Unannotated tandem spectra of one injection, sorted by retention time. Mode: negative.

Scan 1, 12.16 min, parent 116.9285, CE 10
	99.925 10%
	116.928 100%

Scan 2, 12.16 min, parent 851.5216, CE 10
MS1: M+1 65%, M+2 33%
	591.601 18%
	624.241 21%
	672.907 12%
	815.483 8%
	833.507 63%
	833.591 10%
	834.511 13%
	835.528 18%
	836.504 28%
	841.660 16%
	851.521 100%

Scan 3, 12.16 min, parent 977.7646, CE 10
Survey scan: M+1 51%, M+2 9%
	281.242 38%
	281.249 48%
	282.251 62%
	651.457 28%
	668.307 98%
	680.106 59%
	728.750 27%
	850.622 23%
	932.465 40%
	954.563 41%
	969.846 29%
	977.757 100%

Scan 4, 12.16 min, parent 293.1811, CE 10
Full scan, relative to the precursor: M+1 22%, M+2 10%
	77.038 8%
	146.075 11%
	166.998 15%
	175.061 11%
	199.060 11%
	200.092 6%
	210.955 14%
	224.041 4%
	224.086 10%
	234.112 9%
	255.990 5%
	277.193 7%
	286.843 6%
	293.180 100%

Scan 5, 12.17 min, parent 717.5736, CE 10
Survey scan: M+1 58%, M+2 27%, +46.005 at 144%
	196.060 9%
	346.088 18%
	428.213 10%
	450.146 18%
	627.519 62%
	627.545 12%
	628.534 56%
	630.511 26%
	631.521 10%
	659.312 35%
	673.594 12%
	675.381 20%
	701.403 9%
	717.575 100%

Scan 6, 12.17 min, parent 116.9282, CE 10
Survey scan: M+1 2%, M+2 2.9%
	51.047 12%
	72.045 18%
	93.042 14%
	95.114 9%
	98.079 39%
	99.925 16%
	101.091 14%
	102.989 32%
	116.928 100%

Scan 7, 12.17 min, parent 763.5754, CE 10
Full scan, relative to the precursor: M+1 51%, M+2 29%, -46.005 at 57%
	136.943 16%
	249.187 32%
	250.196 14%
	410.860 7%
	555.976 5%
	571.534 8%
	575.870 6%
	627.370 8%
	627.519 11%
	628.524 14%
	628.536 8%
	629.527 17%
	649.995 5%
	697.622 14%
	717.461 9%
	717.577 100%
	718.557 12%
	718.586 41%
	719.577 33%
	720.625 12%
	726.254 8%
	763.580 15%

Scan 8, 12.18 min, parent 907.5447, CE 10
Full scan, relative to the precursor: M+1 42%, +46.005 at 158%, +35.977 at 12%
	101.023 16%
	131.035 21%
	143.033 22%
	249.187 57%
	277.216 100%
	277.227 18%
	291.229 48%
	309.206 6%
	309.213 24%
	379.118 31%
	397.132 35%
	398.141 15%
	398.159 9%
	415.143 12%
	553.749 13%
	630.324 12%
	634.832 21%
	657.346 11%
	659.367 12%
	722.147 18%
	726.519 12%
	773.165 27%
	792.441 18%
	818.379 23%
	861.040 19%
	893.498 10%
	907.547 97%

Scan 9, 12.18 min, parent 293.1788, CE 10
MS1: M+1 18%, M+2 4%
	203.201 5%
	248.998 7%
	251.003 9%
	255.092 21%
	267.097 6%
	293.178 100%

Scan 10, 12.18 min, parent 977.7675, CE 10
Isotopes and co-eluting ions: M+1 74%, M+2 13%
	216.138 10%
	222.931 28%
	283.267 23%
	687.799 21%
	727.567 9%
	848.831 15%
	849.353 13%
	926.867 21%
	934.154 9%
	977.773 100%

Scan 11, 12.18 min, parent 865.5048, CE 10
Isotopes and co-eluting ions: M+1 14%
	267.233 28%
	283.242 16%
	327.234 20%
	646.547 13%
	849.619 13%
	865.494 100%

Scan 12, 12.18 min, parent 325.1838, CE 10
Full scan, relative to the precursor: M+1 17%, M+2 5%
	147.054 13%
	183.010 16%
	184.015 14%
	185.025 15%
	264.853 4%
	299.261 5%
	325.186 100%

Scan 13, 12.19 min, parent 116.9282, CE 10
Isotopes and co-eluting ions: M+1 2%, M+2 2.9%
	99.926 32%
	99.929 100%
	101.924 64%
	116.926 32%

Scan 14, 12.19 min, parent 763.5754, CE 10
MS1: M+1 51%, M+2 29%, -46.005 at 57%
	351.327 7%
	483.169 12%
	574.557 16%
	627.515 15%
	627.530 22%
	628.535 15%
	630.526 13%
	635.814 28%
	717.574 100%
	718.574 68%
	718.592 9%
	763.576 37%

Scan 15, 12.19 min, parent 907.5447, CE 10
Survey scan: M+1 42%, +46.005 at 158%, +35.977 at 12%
	228.794 40%
	249.184 18%
	277.216 26%
	287.079 28%
	332.871 23%
	379.126 34%
	397.148 27%
	402.663 19%
	415.151 24%
	455.930 20%
	465.885 51%
	516.600 23%
	555.294 33%
	647.337 17%
	657.339 13%
	669.727 13%
	672.040 23%
	675.366 19%
	763.608 18%
	778.543 14%
	778.569 43%
	893.476 33%
	907.548 100%

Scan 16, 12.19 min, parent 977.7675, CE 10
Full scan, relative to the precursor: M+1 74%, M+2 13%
	283.085 10%
	404.883 9%
	520.195 10%
	640.477 14%
	641.011 7%
	700.111 7%
	868.068 5%
	909.720 6%
	931.481 6%
	931.585 18%
	931.764 7%
	977.756 100%

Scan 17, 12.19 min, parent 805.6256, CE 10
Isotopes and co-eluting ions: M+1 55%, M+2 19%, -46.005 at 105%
	139.112 20%
	280.921 26%
	486.355 16%
	526.021 15%
	605.414 9%
	620.381 21%
	627.521 32%
	633.578 8%
	660.774 22%
	669.809 12%
	683.798 11%
	759.608 41%
	759.619 100%
	759.643 21%
	759.939 33%
	760.617 73%
	760.631 24%
	761.623 48%
	761.636 22%
	762.664 10%
	788.232 21%
	805.625 73%

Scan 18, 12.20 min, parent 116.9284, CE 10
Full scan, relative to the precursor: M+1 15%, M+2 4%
	54.990 14%
	64.057 32%
	65.941 32%
	73.906 46%
	94.860 15%
	96.007 14%
	97.086 19%
	99.924 100%
	99.930 21%
	116.928 91%

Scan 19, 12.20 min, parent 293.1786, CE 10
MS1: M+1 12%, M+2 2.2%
	163.065 28%
	189.085 34%
	232.826 23%
	250.149 71%
	293.175 100%

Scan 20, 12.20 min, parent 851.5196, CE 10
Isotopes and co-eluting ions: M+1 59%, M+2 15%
	419.333 14%
	477.442 25%
	479.961 13%
	676.787 25%
	696.612 43%
	805.257 13%
	805.569 18%
	806.714 17%
	833.487 17%
	833.526 29%
	834.506 100%
	835.519 39%
	836.506 67%
	851.519 81%

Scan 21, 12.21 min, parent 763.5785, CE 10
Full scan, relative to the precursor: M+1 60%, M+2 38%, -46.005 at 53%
	285.079 7%
	471.128 7%
	491.243 7%
	494.249 33%
	499.853 7%
	553.176 11%
	568.241 22%
	578.248 30%
	597.568 21%
	614.195 16%
	627.517 20%
	627.535 31%
	629.038 11%
	646.541 17%
	717.563 42%
	717.599 53%
	718.574 100%
	718.611 21%
	719.567 30%
	720.576 25%
	763.576 66%

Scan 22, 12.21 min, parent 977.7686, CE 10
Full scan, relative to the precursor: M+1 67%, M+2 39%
	171.104 10%
	230.755 8%
	570.064 6%
	766.800 6%
	922.622 27%
	977.762 100%

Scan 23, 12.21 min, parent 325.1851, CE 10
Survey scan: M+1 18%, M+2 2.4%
	109.040 9%
	146.940 8%
	170.004 5%
	171.101 7%
	177.013 13%
	183.011 15%
	184.018 24%
	225.058 7%
	239.037 6%
	257.174 19%
	287.234 7%
	298.089 13%
	325.184 100%

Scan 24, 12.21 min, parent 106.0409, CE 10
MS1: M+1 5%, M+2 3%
	106.040 100%

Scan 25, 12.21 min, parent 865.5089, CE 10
	249.188 16%
	284.246 13%
	327.228 6%
	327.237 28%
	606.445 10%
	650.561 14%
	783.315 16%
	797.014 12%
	865.503 100%

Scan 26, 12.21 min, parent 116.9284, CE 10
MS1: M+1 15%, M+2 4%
	99.923 84%
	100.924 100%

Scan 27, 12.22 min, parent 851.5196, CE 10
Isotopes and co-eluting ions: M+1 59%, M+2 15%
	374.816 54%
	385.347 20%
	478.849 33%
	544.835 34%
	554.134 16%
	554.802 35%
	644.454 39%
	724.717 39%
	767.057 20%
	770.526 18%
	785.584 84%
	833.512 21%
	833.532 62%
	834.094 27%
	834.516 100%
	835.518 64%
	836.545 78%
	837.596 54%
	851.519 39%

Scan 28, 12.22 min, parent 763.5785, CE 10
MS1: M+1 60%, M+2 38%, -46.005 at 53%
	222.910 25%
	338.273 16%
	473.254 14%
	511.582 11%
	589.754 17%
	611.140 41%
	627.517 57%
	627.526 33%
	628.521 36%
	629.529 16%
	629.566 19%
	635.653 10%
	645.280 21%
	646.552 29%
	662.682 16%
	678.382 11%
	717.566 21%
	717.575 50%
	718.572 93%
	718.685 43%
	719.570 28%
	719.587 31%
	763.569 27%
	763.589 100%

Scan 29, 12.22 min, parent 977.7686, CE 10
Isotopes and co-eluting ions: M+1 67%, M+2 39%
	615.644 8%
	714.700 7%
	721.519 8%
	743.870 13%
	859.144 36%
	901.729 34%
	932.218 12%
	977.768 100%

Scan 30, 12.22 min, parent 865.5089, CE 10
	283.265 13%
	284.252 6%
	293.243 12%
	327.239 14%
	328.245 9%
	556.279 20%
	587.300 17%
	638.789 8%
	821.151 18%
	822.051 4%
	841.312 4%
	865.500 100%

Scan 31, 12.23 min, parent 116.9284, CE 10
	57.954 40%
	62.051 42%
	94.878 63%
	99.927 97%
	103.915 26%
	114.064 42%
	116.928 100%

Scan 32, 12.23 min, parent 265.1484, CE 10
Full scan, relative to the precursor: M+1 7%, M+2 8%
	96.957 12%
	141.045 8%
	142.018 11%
	143.035 8%
	144.053 8%
	183.076 9%
	201.036 17%
	265.148 100%

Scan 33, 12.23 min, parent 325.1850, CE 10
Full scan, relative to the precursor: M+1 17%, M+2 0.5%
	119.057 7%
	159.066 5%
	167.859 11%
	183.010 63%
	186.008 10%
	325.185 100%

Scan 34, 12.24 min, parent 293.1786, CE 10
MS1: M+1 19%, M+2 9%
	87.010 15%
	107.047 11%
	190.066 9%
	211.072 7%
	212.047 8%
	254.087 36%
	293.177 100%

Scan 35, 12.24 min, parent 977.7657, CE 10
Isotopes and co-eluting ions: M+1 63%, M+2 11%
	180.971 16%
	279.232 34%
	281.255 42%
	573.054 24%
	626.590 42%
	654.475 41%
	725.645 42%
	740.502 17%
	789.508 38%
	837.273 59%
	843.265 12%
	977.765 100%

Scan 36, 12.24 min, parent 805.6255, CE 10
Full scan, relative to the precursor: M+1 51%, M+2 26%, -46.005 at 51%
	82.979 28%
	296.228 23%
	421.356 13%
	539.480 22%
	613.632 16%
	627.520 75%
	653.262 25%
	714.596 14%
	759.601 21%
	759.622 100%
	760.617 22%
	761.630 32%
	761.651 39%

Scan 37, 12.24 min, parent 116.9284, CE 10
	116.932 100%

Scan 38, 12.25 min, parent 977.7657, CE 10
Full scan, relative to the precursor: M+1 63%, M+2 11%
	354.176 27%
	574.234 68%
	748.926 27%
	884.729 44%
	888.735 42%
	895.287 32%
	977.752 100%
	977.772 82%

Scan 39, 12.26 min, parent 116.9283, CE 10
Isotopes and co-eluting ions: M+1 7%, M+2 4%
	62.986 73%
	69.979 42%
	78.050 87%
	84.114 100%
	85.027 31%
	89.021 42%
	99.926 78%
	109.115 42%

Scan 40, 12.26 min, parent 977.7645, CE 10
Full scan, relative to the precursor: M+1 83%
	125.098 36%
	279.232 44%
	281.263 43%
	283.277 31%
	290.880 29%
	317.149 14%
	622.674 67%
	732.974 15%
	743.358 41%
	744.546 35%
	761.421 15%
	809.563 51%
	835.777 25%
	935.490 69%
	935.573 25%
	977.762 100%

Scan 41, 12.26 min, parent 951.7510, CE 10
	235.086 7%
	249.184 21%
	277.220 7%
	629.324 19%
	644.203 10%
	693.862 5%
	720.234 9%
	791.438 7%
	843.515 9%
	910.463 6%
	936.951 12%
	951.747 100%

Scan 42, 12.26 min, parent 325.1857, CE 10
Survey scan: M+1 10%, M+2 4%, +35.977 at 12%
	170.003 25%
	183.011 100%
	197.032 18%
	252.157 9%
	255.165 18%

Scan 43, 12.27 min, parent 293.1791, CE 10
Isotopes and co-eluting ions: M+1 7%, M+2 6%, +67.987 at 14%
	209.116 22%
	223.086 17%
	226.087 10%
	253.120 50%
	276.102 14%
	293.181 100%

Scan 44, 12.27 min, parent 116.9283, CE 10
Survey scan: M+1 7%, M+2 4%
	99.923 49%
	116.928 100%

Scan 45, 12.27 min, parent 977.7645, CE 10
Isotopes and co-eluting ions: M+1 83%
	293.174 6%
	358.211 11%
	722.179 12%
	776.964 9%
	934.752 21%
	977.769 100%

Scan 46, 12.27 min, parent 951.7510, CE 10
	53.918 8%
	219.101 10%
	276.900 23%
	281.247 37%
	331.198 17%
	393.344 14%
	480.864 27%
	494.882 9%
	587.946 15%
	593.640 11%
	688.492 11%
	835.649 11%
	880.574 23%
	902.163 9%
	925.397 31%
	951.758 100%

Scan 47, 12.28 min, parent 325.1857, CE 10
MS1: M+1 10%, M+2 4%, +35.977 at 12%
	151.114 8%
	183.007 4%
	183.014 7%
	185.007 5%
	197.028 13%
	221.270 3%
	239.835 5%
	242.940 5%
	265.150 5%
	325.185 100%

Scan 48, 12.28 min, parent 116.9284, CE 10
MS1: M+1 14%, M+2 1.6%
	66.069 23%
	99.925 87%
	103.964 35%
	114.841 45%
	115.070 24%
	116.928 100%

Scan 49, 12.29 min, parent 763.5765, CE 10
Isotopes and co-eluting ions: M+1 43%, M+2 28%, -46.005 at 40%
	255.231 45%
	265.179 19%
	274.881 9%
	303.230 11%
	318.133 18%
	360.980 18%
	406.202 14%
	468.861 16%
	488.074 11%
	543.122 11%
	548.762 19%
	575.500 8%
	615.589 21%
	627.517 62%
	627.528 47%
	628.524 88%
	629.518 15%
	662.399 48%
	696.730 19%
	699.338 21%
	717.565 98%
	718.584 42%
	763.574 100%

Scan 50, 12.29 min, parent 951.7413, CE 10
	392.933 44%
	397.134 67%
	699.286 36%
	739.561 34%
	817.491 36%
	824.649 26%
	866.696 47%
	868.716 42%
	905.079 100%
	905.741 36%
	932.990 64%
	945.131 40%
	951.746 88%

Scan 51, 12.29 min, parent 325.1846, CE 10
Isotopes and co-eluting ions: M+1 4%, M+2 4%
	102.935 15%
	172.997 10%
	183.007 13%
	183.015 42%
	200.049 9%
	253.089 13%
	281.245 9%
	283.075 12%
	299.271 21%
	319.100 34%
	325.184 100%

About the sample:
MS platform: Waters SYNAPT G2-S
